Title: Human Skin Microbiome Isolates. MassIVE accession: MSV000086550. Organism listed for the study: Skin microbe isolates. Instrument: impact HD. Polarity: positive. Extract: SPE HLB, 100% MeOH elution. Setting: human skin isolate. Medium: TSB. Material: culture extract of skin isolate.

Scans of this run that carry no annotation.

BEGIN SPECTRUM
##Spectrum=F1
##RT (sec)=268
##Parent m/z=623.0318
#mass/charge | Abundance
125.9659 | 4
289.9315 | 7
291.9265 | 4
331.9449 | 14
351.9525 | 10
353.9460 | 4
393.9637 | 21
395.9621 | 4
413.9724 | 13
415.9673 | 14
455.9830 | 19
457.9793 | 6
475.9905 | 23
477.9855 | 35
540.0044 | 100
541.0065 | 11
558.0152 | 31
623.0311 | 93
END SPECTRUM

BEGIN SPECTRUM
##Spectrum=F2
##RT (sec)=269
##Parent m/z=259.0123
#mass/charge | Abundance
98.9460 | 5
112.9623 | 5
130.9771 | 100
148.9893 | 60
166.9573 | 4
167.0013 | 21
184.9687 | 6
186.9678 | 4
END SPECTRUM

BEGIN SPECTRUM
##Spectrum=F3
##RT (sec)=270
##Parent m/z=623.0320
#mass/charge | Abundance
289.9312 | 7
290.9151 | 4
291.9275 | 4
329.9475 | 4
331.9446 | 12
351.9521 | 9
373.9576 | 4
393.9638 | 21
413.9713 | 14
415.9675 | 13
455.9837 | 19
457.9789 | 5
475.9903 | 23
477.9856 | 38
540.0040 | 100
541.0067 | 9
558.0144 | 34
623.0316 | 95
END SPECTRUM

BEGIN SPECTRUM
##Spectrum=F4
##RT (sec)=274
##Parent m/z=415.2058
#mass/charge | Abundance
91.0235 | 4
107.0593 | 7
119.0590 | 100
120.0620 | 10
133.0398 | 4
135.0560 | 14
END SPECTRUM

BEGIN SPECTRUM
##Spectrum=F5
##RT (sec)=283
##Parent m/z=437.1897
#mass/charge | Abundance
114.1012 | 4
303.1075 | 14
437.1884 | 100
END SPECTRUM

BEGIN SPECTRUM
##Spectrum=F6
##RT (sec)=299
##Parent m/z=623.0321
#mass/charge | Abundance
269.9239 | 6
289.9312 | 6
331.9438 | 13
333.9413 | 5
351.9529 | 10
373.9564 | 6
393.9644 | 24
395.9596 | 6
413.9709 | 17
415.9671 | 13
455.9833 | 20
457.9799 | 7
475.9899 | 25
477.9859 | 42
540.0043 | 100
541.0071 | 11
558.0150 | 37
623.0318 | 95
END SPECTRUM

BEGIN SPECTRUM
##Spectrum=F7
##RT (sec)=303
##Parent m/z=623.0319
#mass/charge | Abundance
269.9261 | 5
289.9311 | 7
290.9164 | 5
291.9272 | 5
331.9461 | 11
351.9510 | 9
353.9472 | 4
393.9641 | 26
413.9715 | 14
415.9668 | 13
455.9832 | 19
457.9774 | 6
475.9895 | 25
477.9858 | 37
540.0035 | 100
541.0056 | 11
558.0152 | 32
623.0316 | 90
END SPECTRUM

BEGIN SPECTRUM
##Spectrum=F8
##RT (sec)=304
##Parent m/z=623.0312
#mass/charge | Abundance
287.9361 | 5
289.9312 | 6
291.9273 | 4
331.9451 | 12
351.9509 | 8
353.9464 | 4
373.9559 | 5
393.9640 | 22
413.9705 | 15
415.9674 | 13
455.9826 | 16
457.9782 | 5
475.9894 | 21
477.9850 | 37
540.0037 | 100
541.0062 | 10
558.0148 | 33
623.0314 | 91
END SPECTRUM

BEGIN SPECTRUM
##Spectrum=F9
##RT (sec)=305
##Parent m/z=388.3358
#mass/charge | Abundance
176.9874 | 3
255.2180 | 11
269.2345 | 100
270.2384 | 21
END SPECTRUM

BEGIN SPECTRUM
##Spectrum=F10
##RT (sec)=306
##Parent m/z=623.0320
#mass/charge | Abundance
269.9233 | 5
289.9334 | 7
291.9259 | 4
331.9441 | 11
351.9516 | 8
373.9570 | 5
393.9642 | 24
413.9712 | 14
415.9663 | 12
455.9830 | 20
457.9773 | 7
475.9902 | 22
477.9862 | 34
478.9882 | 4
540.0042 | 100
541.0081 | 10
558.0150 | 31
623.0312 | 94
END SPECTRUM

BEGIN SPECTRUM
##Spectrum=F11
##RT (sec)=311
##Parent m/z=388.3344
#mass/charge | Abundance
88.0469 | 3
114.0651 | 6
132.0773 | 58
133.0803 | 5
283.2502 | 100
284.2554 | 25
388.3358 | 19
END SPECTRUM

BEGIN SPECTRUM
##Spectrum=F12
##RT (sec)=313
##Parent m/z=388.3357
#mass/charge | Abundance
88.0456 | 4
114.0648 | 7
132.0775 | 73
133.0815 | 5
150.0910 | 6
283.2509 | 100
284.2551 | 24
388.3349 | 12
END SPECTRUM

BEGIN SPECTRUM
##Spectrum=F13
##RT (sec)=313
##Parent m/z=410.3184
#mass/charge | Abundance
132.0775 | 79
133.0780 | 5
148.9904 | 4
410.3181 | 100
END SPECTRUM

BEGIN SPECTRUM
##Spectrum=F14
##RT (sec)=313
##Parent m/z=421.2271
#mass/charge | Abundance
123.0154 | 9
130.9775 | 77
146.9587 | 85
148.9898 | 54
167.0039 | 17
188.9424 | 11
203.0271 | 10
221.0399 | 51
223.0381 | 11
321.1344 | 73
377.0037 | 8
413.9700 | 11
419.1747 | 41
421.2279 | 100
END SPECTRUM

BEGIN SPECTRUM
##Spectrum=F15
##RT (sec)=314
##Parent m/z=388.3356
#mass/charge | Abundance
88.0458 | 4
114.0633 | 7
132.0776 | 59
133.0788 | 7
150.0882 | 3
283.2511 | 100
284.2534 | 21
388.3328 | 11
END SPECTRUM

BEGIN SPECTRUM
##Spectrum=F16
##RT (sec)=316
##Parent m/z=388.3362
#mass/charge | Abundance
88.0470 | 8
97.0722 | 3
114.0633 | 6
130.9752 | 3
132.0776 | 65
133.0087 | 3
133.0799 | 9
150.0913 | 10
225.0269 | 5
283.2524 | 100
284.2523 | 28
285.2573 | 3
388.3344 | 19
END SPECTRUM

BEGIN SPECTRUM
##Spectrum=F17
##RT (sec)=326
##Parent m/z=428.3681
#mass/charge | Abundance
121.0765 | 3
283.2491 | 4
309.2697 | 100
310.2732 | 24
311.2829 | 5
324.3183 | 12
428.3663 | 15
END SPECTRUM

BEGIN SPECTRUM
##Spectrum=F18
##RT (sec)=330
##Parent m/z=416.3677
#mass/charge | Abundance
283.2515 | 18
284.2560 | 4
297.2680 | 100
298.2711 | 23
416.3687 | 8
END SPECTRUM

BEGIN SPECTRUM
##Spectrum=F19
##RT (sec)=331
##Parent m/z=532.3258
#mass/charge | Abundance
102.0637 | 8
311.2826 | 100
312.2866 | 23
532.3250 | 26
END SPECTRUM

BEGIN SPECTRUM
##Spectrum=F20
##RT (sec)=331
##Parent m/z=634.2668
#mass/charge | Abundance
142.9150 | 6
204.0126 | 19
311.2852 | 100
312.2895 | 26
313.2920 | 3
368.3447 | 21
369.3481 | 4
510.2806 | 31
511.2801 | 10
634.2668 | 25
END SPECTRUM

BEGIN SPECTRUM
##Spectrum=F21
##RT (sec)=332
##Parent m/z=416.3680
#mass/charge | Abundance
283.2511 | 40
284.2555 | 11
297.2674 | 100
298.2714 | 25
416.3676 | 8
END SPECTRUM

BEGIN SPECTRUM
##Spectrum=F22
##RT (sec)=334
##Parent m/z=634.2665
#mass/charge | Abundance
204.0141 | 10
311.2844 | 100
312.2889 | 24
368.3438 | 15
369.3479 | 4
510.2805 | 35
511.2854 | 9
634.2693 | 28
END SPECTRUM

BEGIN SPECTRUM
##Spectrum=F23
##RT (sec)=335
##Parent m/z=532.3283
#mass/charge | Abundance
102.0612 | 7
311.2845 | 100
312.2867 | 27
409.3589 | 5
532.3285 | 24
END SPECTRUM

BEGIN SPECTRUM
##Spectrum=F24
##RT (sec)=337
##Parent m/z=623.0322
#mass/charge | Abundance
269.9225 | 4
289.9313 | 6
290.9157 | 5
331.9454 | 12
333.9402 | 4
351.9509 | 10
353.9470 | 5
393.9636 | 24
413.9718 | 12
415.9671 | 15
455.9823 | 18
457.9794 | 6
475.9893 | 23
477.9854 | 36
540.0040 | 100
541.0071 | 9
558.0148 | 34
623.0320 | 92
END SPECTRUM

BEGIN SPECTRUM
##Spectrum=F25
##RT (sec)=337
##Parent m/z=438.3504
#mass/charge | Abundance
114.0672 | 2
132.0770 | 59
133.0804 | 5
140.0462 | 2
340.3082 | 3
395.1612 | 7
396.1601 | 3
438.3507 | 100
END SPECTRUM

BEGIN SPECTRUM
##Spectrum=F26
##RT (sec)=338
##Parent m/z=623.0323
#mass/charge | Abundance
125.9665 | 5
289.9318 | 9
291.9258 | 5
331.9442 | 11
351.9513 | 9
353.9487 | 5
393.9641 | 27
395.9599 | 5
413.9709 | 14
415.9666 | 12
455.9835 | 18
457.9796 | 7
475.9898 | 23
477.9865 | 36
540.0043 | 100
541.0060 | 8
558.0152 | 31
623.0317 | 93
END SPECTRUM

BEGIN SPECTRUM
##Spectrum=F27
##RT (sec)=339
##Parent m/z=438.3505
#mass/charge | Abundance
114.0644 | 3
132.0774 | 59
133.0799 | 7
395.1527 | 3
438.3503 | 100
END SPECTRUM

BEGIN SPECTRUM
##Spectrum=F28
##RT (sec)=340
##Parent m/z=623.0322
#mass/charge | Abundance
289.9312 | 6
329.9479 | 4
331.9449 | 11
351.9506 | 9
353.9485 | 5
393.9640 | 21
395.9606 | 4
413.9717 | 15
415.9663 | 14
455.9833 | 20
457.9803 | 6
475.9901 | 21
477.9858 | 34
540.0034 | 100
541.0060 | 10
558.0145 | 32
559.0179 | 4
623.0322 | 100
END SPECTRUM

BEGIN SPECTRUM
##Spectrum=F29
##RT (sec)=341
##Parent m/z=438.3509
#mass/charge | Abundance
70.0339 | 2
100.0829 | 2
114.0654 | 3
132.0768 | 57
133.0802 | 9
395.1549 | 5
438.3502 | 100
END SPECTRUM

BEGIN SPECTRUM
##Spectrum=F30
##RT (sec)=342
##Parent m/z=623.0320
#mass/charge | Abundance
289.9322 | 8
329.9487 | 5
331.9439 | 11
351.9516 | 7
353.9477 | 5
373.9577 | 4
393.9637 | 19
413.9717 | 16
415.9667 | 14
455.9833 | 21
457.9800 | 6
475.9901 | 23
477.9854 | 38
478.9824 | 5
540.0041 | 100
541.0081 | 10
558.0148 | 32
623.0314 | 100
END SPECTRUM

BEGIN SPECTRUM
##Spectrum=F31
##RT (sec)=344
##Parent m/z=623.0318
#mass/charge | Abundance
289.9322 | 6
290.9157 | 4
329.9481 | 5
331.9438 | 12
351.9520 | 7
353.9467 | 4
373.9568 | 6
393.9646 | 21
413.9706 | 15
415.9672 | 12
455.9845 | 16
457.9788 | 6
475.9904 | 21
477.9863 | 39
540.0046 | 95
541.0084 | 10
558.0151 | 35
623.0322 | 100
END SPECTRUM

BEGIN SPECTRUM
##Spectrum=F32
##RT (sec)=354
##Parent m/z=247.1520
#mass/charge | Abundance
83.0320 | 10
120.0544 | 14
124.0612 | 100
148.0629 | 12
154.0501 | 11
165.0934 | 12
172.0931 | 13
221.1328 | 5
END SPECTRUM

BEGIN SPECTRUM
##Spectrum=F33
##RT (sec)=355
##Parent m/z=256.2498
#mass/charge | Abundance
83.0542 | 1
88.0462 | 6
95.0565 | 2
102.0634 | 12
116.0801 | 3
130.0991 | 4
144.1151 | 3
158.1310 | 2
172.1500 | 2
186.1656 | 2
214.2000 | 2
256.2498 | 100
END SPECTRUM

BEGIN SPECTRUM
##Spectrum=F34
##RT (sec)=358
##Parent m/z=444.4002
#mass/charge | Abundance
311.2843 | 100
312.2874 | 29
313.2875 | 3
325.3001 | 18
326.3053 | 4
444.3986 | 10
END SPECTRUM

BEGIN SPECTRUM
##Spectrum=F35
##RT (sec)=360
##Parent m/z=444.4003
#mass/charge | Abundance
311.2839 | 100
312.2881 | 26
325.3014 | 10
444.3986 | 10
END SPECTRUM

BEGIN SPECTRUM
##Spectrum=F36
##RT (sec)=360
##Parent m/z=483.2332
#mass/charge | Abundance
142.9147 | 80
143.9167 | 4
311.2863 | 6
483.2323 | 100
END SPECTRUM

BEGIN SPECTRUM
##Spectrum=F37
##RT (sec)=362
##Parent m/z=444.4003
#mass/charge | Abundance
311.2836 | 100
312.2867 | 28
325.2997 | 6
444.3999 | 11
END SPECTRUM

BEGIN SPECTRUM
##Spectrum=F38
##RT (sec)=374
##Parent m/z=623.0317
#mass/charge | Abundance
269.9260 | 5
287.9354 | 5
289.9326 | 7
311.9370 | 4
331.9443 | 12
351.9519 | 9
353.9461 | 5
393.9643 | 25
413.9707 | 14
415.9668 | 16
455.9825 | 21
457.9785 | 6
475.9901 | 26
477.9857 | 39
540.0039 | 100
541.0069 | 9
558.0157 | 35
623.0322 | 98
END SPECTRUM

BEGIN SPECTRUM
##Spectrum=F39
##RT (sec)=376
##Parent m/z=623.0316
#mass/charge | Abundance
269.9231 | 4
289.9330 | 7
290.9165 | 4
331.9457 | 12
351.9526 | 8
393.9640 | 21
395.9579 | 4
413.9718 | 13
415.9664 | 14
455.9831 | 20
457.9786 | 6
475.9908 | 21
477.9846 | 34
540.0040 | 100
541.0073 | 10
558.0161 | 33
623.0319 | 95
END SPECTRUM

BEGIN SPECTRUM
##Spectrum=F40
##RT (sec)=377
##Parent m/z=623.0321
#mass/charge | Abundance
269.9241 | 5
289.9320 | 7
291.9262 | 5
331.9449 | 12
333.9396 | 5
351.9514 | 9
353.9475 | 5
393.9640 | 25
413.9707 | 15
415.9668 | 16
455.9822 | 19
457.9794 | 8
475.9902 | 23
477.9856 | 39
540.0038 | 100
541.0088 | 10
558.0162 | 34
623.0319 | 97
END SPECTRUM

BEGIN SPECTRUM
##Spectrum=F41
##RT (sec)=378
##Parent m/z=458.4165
#mass/charge | Abundance
256.2481 | 4
325.3001 | 4
339.3154 | 100
340.3204 | 30
341.3273 | 6
458.4136 | 11
END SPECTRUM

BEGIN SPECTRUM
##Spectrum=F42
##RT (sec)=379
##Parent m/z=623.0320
#mass/charge | Abundance
269.9244 | 5
287.9364 | 5
289.9313 | 9
331.9445 | 13
351.9513 | 8
353.9479 | 5
373.9576 | 5
393.9635 | 23
413.9712 | 15
415.9669 | 14
455.9831 | 21
457.9779 | 7
475.9896 | 23
477.9855 | 42
540.0044 | 100
541.0063 | 10
558.0157 | 33
623.0321 | 93
END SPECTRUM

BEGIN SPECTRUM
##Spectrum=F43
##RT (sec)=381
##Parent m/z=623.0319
#mass/charge | Abundance
289.9318 | 7
290.9159 | 4
291.9276 | 5
331.9446 | 10
351.9518 | 8
353.9474 | 4
373.9578 | 4
393.9647 | 21
413.9719 | 14
415.9663 | 14
455.9837 | 20
457.9768 | 6
475.9902 | 22
477.9856 | 38
540.0044 | 93
541.0058 | 9
558.0148 | 33
623.0323 | 100
END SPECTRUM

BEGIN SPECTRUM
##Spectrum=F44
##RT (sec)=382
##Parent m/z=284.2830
#mass/charge | Abundance
69.0358 | 1
88.0453 | 11
95.0573 | 2
97.0717 | 2
102.0628 | 11
114.0661 | 1
116.0799 | 3
121.0780 | 1
130.0935 | 2
134.0738 | 1
284.2824 | 100
END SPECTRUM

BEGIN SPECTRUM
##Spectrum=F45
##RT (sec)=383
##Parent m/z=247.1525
#mass/charge | Abundance
80.9163 | 4
107.0325 | 10
120.0534 | 11
124.0615 | 100
125.0656 | 5
148.0652 | 14
154.0500 | 8
165.0935 | 8
189.0950 | 4
END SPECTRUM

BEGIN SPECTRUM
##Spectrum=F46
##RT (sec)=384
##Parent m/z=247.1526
#mass/charge | Abundance
107.0325 | 5
120.0526 | 9
124.0616 | 100
125.0661 | 8
148.0633 | 34
154.0517 | 6
165.0915 | 10
189.0925 | 5
END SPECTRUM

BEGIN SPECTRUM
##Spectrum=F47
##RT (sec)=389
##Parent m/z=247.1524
#mass/charge | Abundance
83.0298 | 5
107.0333 | 10
120.0546 | 8
124.0613 | 100
125.0656 | 10
148.0633 | 27
154.0517 | 8
165.0910 | 4
END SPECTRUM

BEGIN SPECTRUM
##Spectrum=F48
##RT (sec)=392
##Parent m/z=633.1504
#mass/charge | Abundance
136.0510 | 2
223.0485 | 4
224.0471 | 4
285.0016 | 2
286.9951 | 4
299.0558 | 2
301.0491 | 2
355.0626 | 3
356.0614 | 2
357.0609 | 7
359.0508 | 2
361.0147 | 2
631.3821 | 2
631.4843 | 2
633.1497 | 100
END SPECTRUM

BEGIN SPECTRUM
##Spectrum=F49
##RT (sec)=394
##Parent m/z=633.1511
#mass/charge | Abundance
73.0138 | 2
223.0466 | 3
225.0254 | 3
226.0372 | 1
227.0287 | 1
284.9961 | 2
287.0003 | 4
299.0510 | 2
300.0483 | 3
301.0522 | 2
355.0616 | 5
356.0638 | 3
357.0612 | 6
358.0625 | 2
359.0203 | 1
361.0151 | 2
371.0937 | 2
633.1505 | 100
END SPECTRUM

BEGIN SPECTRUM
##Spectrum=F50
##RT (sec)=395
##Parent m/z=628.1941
#mass/charge | Abundance
223.0470 | 40
224.0480 | 18
225.0295 | 24
281.0406 | 11
283.2504 | 11
284.9986 | 35
285.9990 | 11
299.0508 | 43
300.0489 | 15
301.0501 | 9
355.0608 | 100
356.0620 | 38
357.0607 | 18
359.0210 | 29
361.0164 | 9
371.0963 | 16
429.0831 | 11
625.0406 | 28
END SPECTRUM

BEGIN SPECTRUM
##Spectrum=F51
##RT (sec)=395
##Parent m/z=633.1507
#mass/charge | Abundance
73.0155 | 1
223.0439 | 4
224.0490 | 2
225.0484 | 2
284.9977 | 2
285.9955 | 2
286.9928 | 3
299.0536 | 3
300.0483 | 3
301.0495 | 3
355.0631 | 3
356.0616 | 4
357.0591 | 9
358.0584 | 2
361.0186 | 2
373.0978 | 2
431.0720 | 2
633.1500 | 100
END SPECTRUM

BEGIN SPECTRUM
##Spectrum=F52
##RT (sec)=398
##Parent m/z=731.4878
#mass/charge | Abundance
184.0505 | 4
194.9848 | 100
195.9880 | 6
419.2130 | 4
431.2061 | 5
537.4900 | 18
538.4905 | 7
559.4802 | 5
728.4047 | 4
728.4987 | 5
729.4819 | 6
729.5449 | 4
731.4904 | 16
END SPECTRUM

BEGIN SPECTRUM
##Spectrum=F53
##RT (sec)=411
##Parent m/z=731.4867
#mass/charge | Abundance
176.9724 | 3
184.0545 | 3
194.9845 | 100
313.2636 | 3
431.2130 | 5
537.4885 | 13
538.4943 | 8
731.4886 | 18
END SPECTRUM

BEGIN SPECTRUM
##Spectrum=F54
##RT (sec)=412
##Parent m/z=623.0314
#mass/charge | Abundance
125.9662 | 4
269.9250 | 4
289.9330 | 6
290.9163 | 5
329.9488 | 5
331.9435 | 12
351.9508 | 9
393.9646 | 23
413.9699 | 13
415.9668 | 15
455.9829 | 19
457.9784 | 6
475.9903 | 22
477.9855 | 37
540.0042 | 100
541.0063 | 9
558.0151 | 32
623.0321 | 94
END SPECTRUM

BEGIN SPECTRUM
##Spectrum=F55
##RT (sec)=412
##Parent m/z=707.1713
#mass/charge | Abundance
194.9853 | 15
223.0491 | 3
224.0483 | 2
225.0453 | 3
283.0359 | 2
285.0005 | 3
286.9955 | 4
299.0523 | 2
299.2429 | 4
301.0538 | 3
355.0609 | 3
356.0631 | 5
357.0581 | 4
361.0149 | 3
509.4564 | 2
537.4858 | 18
538.4851 | 4
707.1702 | 100
END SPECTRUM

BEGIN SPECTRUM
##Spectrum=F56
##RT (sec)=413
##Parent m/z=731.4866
#mass/charge | Abundance
80.9164 | 4
109.0721 | 5
194.9844 | 100
195.9896 | 4
419.2086 | 4
537.4871 | 22
538.4826 | 4
559.4675 | 6
687.4472 | 3
729.4710 | 3
731.4909 | 25
END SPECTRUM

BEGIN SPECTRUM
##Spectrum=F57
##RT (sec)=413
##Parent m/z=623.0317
#mass/charge | Abundance
125.9659 | 5
269.9246 | 5
289.9316 | 7
291.9266 | 5
331.9447 | 13
351.9518 | 10
353.9478 | 5
393.9647 | 25
413.9709 | 15
415.9666 | 16
455.9833 | 20
457.9810 | 7
475.9898 | 21
477.9862 | 39
540.0036 | 100
541.0064 | 10
558.0152 | 33
623.0319 | 95
END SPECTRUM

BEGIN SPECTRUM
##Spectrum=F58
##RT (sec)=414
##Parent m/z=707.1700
#mass/charge | Abundance
194.9835 | 5
223.0445 | 3
224.0496 | 1
285.0020 | 2
299.0531 | 3
300.0522 | 2
301.0481 | 2
355.0611 | 4
356.0632 | 4
357.0606 | 5
359.0179 | 4
361.0207 | 4
362.0188 | 2
373.0914 | 3
537.4865 | 6
538.4876 | 2
704.4639 | 2
707.1704 | 100
END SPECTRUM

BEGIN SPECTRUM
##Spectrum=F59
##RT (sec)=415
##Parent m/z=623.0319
#mass/charge | Abundance
289.9314 | 7
331.9447 | 11
333.9411 | 4
351.9518 | 9
393.9642 | 24
395.9593 | 5
413.9701 | 12
415.9672 | 13
455.9836 | 21
457.9791 | 5
475.9901 | 23
477.9856 | 37
540.0048 | 100
541.0063 | 10
558.0154 | 34
623.0319 | 94
END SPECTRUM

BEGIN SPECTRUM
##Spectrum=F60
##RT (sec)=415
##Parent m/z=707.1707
#mass/charge | Abundance
194.9837 | 8
223.0470 | 3
224.0479 | 3
285.0008 | 2
299.0520 | 3
299.2465 | 2
300.0492 | 2
355.0611 | 4
356.0619 | 3
357.0609 | 7
359.0197 | 4
361.0182 | 2
362.0191 | 2
373.0874 | 2
431.0822 | 2
537.4883 | 7
538.4860 | 2
707.1702 | 100
END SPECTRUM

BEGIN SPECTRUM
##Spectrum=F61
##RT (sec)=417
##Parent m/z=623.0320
#mass/charge | Abundance
287.9355 | 5
289.9324 | 7
331.9438 | 11
351.9516 | 8
353.9481 | 5
393.9640 | 22
395.9615 | 5
413.9709 | 14
415.9669 | 13
455.9832 | 18
457.9772 | 8
475.9893 | 23
477.9855 | 40
478.9849 | 4
540.0043 | 100
541.0049 | 10
558.0151 | 31
623.0312 | 94
END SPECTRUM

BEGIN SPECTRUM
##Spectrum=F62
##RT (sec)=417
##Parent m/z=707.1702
#mass/charge | Abundance
194.9846 | 20
223.0485 | 5
285.9958 | 2
355.0627 | 5
356.0626 | 5
357.0612 | 10
358.0644 | 3
359.0194 | 3
360.0245 | 3
361.0173 | 4
373.0822 | 2
437.1841 | 2
537.4878 | 12
551.3218 | 2
607.3997 | 3
663.4626 | 3
704.4489 | 4
707.1693 | 100
END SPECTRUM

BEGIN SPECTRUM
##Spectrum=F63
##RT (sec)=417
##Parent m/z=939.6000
#mass/charge | Abundance
419.2129 | 1
528.3003 | 1
661.4080 | 1
739.4563 | 1
873.5581 | 1
937.5851 | 4
939.5995 | 100
END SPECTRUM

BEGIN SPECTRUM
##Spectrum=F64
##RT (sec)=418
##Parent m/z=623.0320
#mass/charge | Abundance
287.9371 | 4
289.9309 | 6
331.9445 | 14
333.9410 | 5
351.9514 | 10
353.9471 | 5
393.9638 | 23
395.9597 | 5
413.9698 | 16
415.9670 | 12
455.9831 | 18
457.9800 | 7
475.9900 | 26
477.9853 | 36
540.0038 | 100
541.0076 | 9
558.0142 | 32
623.0322 | 96
END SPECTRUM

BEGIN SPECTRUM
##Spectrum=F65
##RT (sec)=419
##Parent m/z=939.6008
#mass/charge | Abundance
415.1693 | 2
419.2124 | 1
471.2277 | 1
528.2986 | 1
873.5679 | 2
874.5568 | 1
937.5806 | 7
939.5999 | 100
END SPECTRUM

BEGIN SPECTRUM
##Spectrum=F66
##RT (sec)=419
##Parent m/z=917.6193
#mass/charge | Abundance
259.1540 | 46
260.1629 | 11
415.1682 | 85
416.1747 | 29
471.2335 | 87
472.2418 | 19
527.2971 | 100
528.3002 | 41
563.2269 | 26
564.2286 | 14
581.2358 | 23
582.2418 | 19
619.2876 | 22
637.2994 | 24
638.3015 | 12
675.3511 | 26
731.4079 | 20
732.4175 | 12
END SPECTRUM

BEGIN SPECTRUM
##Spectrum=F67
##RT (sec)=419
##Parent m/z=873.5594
#mass/charge | Abundance
194.9842 | 3
617.3063 | 1
645.3542 | 2
711.5126 | 2
871.5522 | 1
873.5594 | 100
END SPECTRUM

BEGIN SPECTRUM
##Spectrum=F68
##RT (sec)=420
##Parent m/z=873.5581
#mass/charge | Abundance
194.9837 | 7
703.4615 | 2
873.5582 | 100
END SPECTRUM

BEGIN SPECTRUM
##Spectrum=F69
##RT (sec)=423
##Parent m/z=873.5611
#mass/charge | Abundance
194.9838 | 3
703.4570 | 3
704.4543 | 2
873.5592 | 100
END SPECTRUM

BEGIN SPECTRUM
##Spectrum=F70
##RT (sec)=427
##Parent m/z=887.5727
#mass/charge | Abundance
158.9469 | 1
194.9848 | 2
198.9550 | 1
381.2918 | 1
645.3419 | 1
725.4431 | 1
884.4871 | 1
887.5742 | 100
END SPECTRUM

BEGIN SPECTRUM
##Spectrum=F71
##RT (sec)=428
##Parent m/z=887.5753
#mass/charge | Abundance
194.9832 | 2
216.9090 | 1
645.3446 | 2
717.4719 | 1
718.4991 | 1
725.4392 | 1
725.5070 | 1
739.4597 | 1
887.5747 | 100
END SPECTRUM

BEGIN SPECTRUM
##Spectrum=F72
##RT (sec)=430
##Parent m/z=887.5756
#mass/charge | Abundance
194.9831 | 2
342.7689 | 1
419.2097 | 1
646.3493 | 1
717.4712 | 2
725.4236 | 1
739.4404 | 1
887.5748 | 100
END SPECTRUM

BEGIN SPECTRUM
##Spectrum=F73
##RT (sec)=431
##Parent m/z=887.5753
#mass/charge | Abundance
194.9853 | 3
198.9557 | 1
523.4772 | 1
631.3329 | 1
717.4794 | 2
718.4759 | 1
725.4526 | 1
725.5166 | 2
726.5275 | 2
887.5734 | 100
END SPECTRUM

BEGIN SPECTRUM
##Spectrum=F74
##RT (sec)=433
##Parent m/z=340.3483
#mass/charge | Abundance
88.0447 | 8
111.0504 | 6
135.0938 | 4
242.2317 | 4
256.2488 | 14
338.3318 | 4
340.3481 | 100
END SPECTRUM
